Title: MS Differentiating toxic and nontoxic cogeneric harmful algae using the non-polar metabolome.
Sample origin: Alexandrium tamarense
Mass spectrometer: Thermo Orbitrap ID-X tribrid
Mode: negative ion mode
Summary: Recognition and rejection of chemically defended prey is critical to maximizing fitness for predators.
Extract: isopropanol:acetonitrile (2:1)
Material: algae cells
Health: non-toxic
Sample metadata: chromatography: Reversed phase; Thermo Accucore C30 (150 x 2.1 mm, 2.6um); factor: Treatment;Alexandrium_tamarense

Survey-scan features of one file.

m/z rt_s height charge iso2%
349.236 126 1.2e5 - -
852.478 126 1.2e5 - -
939.383 126 1.1e5 - -
589.323 126 1.0e5 - -
367.231 126 9.9e4 - -
701.023 126 8.4e4 - -
911.505 126 8.4e4 - -
495.029 126 8.1e4 - -
280.983 126 8.0e4 - -
1053.510 126 7.8e4 - -
159.975 127 4.9e5 - -
513.311 127 2.0e5 - -
688.180 127 1.7e5 - -
841.438 127 1.7e5 - -
772.500 127 1.7e5 1 -
701.373 127 1.6e5 - -
557.336 127 1.6e5 - -
842.442 127 1.5e5 - -
533.305 127 1.4e5 - -
1263.774 127 1.4e5 1 -
200.859 127 1.4e5 - -
1315.536 127 1.3e5 1 55
458.162 127 1.0e5 - -
775.430 127 9.3e4 - -
451.002 127 8.8e4 - -
250.995 127 8.5e4 - -
601.362 127 8.4e4 - -
455.317 127 4.4e5 1 -
710.505 127 2.6e5 - -
423.291 127 2.4e5 - -
875.560 127 1.6e5 1 -
1041.452 127 1.6e5 1 -
391.252 127 1.0e5 - -
1051.549 127 9.7e4 - -
439.286 127 9.2e4 - -
474.272 127 8.8e4 - -
882.450 127 8.2e4 - -
176.998 127 7.8e4 - -
719.140 128 2.8e5 - -
173.435 128 2.2e5 - -
791.426 128 1.6e5 - -
1315.573 128 1.4e5 1 -
713.389 128 1.4e5 - -
1532.024 128 1.4e5 - -
401.270 128 1.1e5 - -
381.019 128 9.1e4 - -
721.137 128 7.9e4 - -
669.184 129 3.1e5 1 -
523.305 129 2.9e5 1 -
475.268 129 2.7e5 1 -
788.496 129 2.7e5 - -
501.267 129 2.5e5 1 -
987.496 129 2.1e5 1 -
489.261 129 1.5e5 - -
558.192 129 1.3e5 - -
411.348 129 1.2e5 - -
335.226 129 1.2e5 - -
885.466 129 1.1e5 - -
909.489 129 1.1e5 1 -
499.201 129 7.8e4 - -
172.830 129 3.1e5 - -
174.829 129 2.1e5 - -
723.417 129 1.9e5 - -
590.346 129 1.4e5 - -
703.389 129 1.3e5 - -
799.512 129 1.3e5 1 -
1937.069 129 1.3e5 - -
409.332 129 1.1e5 - -
962.564 129 1.0e5 1 -
325.184 129 9.0e4 - -
959.502 129 7.7e4 - -
168.836 130 3.5e5 - -
720.352 130 3.4e5 1 -
966.542 130 2.9e5 - -
566.105 130 2.8e5 - -
1062.545 130 2.6e5 2 -
839.454 130 2.5e5 - -
748.867 130 2.0e5 - -
395.263 130 1.8e5 - -
765.410 130 1.8e5 1 -
1264.758 130 1.8e5 1 45
172.832 130 1.7e5 - -
686.448 130 1.2e5 - -
1465.809 130 1.2e5 1 -
867.511 130 1.1e5 - -
753.406 130 1.1e5 - -
889.497 130 1.0e5 - -
903.440 130 3.1e5 1 -
789.499 130 1.5e5 - -
787.428 130 1.3e5 - -
892.519 130 9.8e4 - -
877.462 131 3.0e5 1 -
1283.546 131 2.7e5 1 41
564.344 131 1.8e5 - -
160.842 131 1.1e5 - -
505.354 131 1.1e5 - -
174.827 131 8.1e4 - -
994.939 131 8.0e4 - -
746.449 131 3.4e5 1 -
755.423 131 2.9e5 1 -
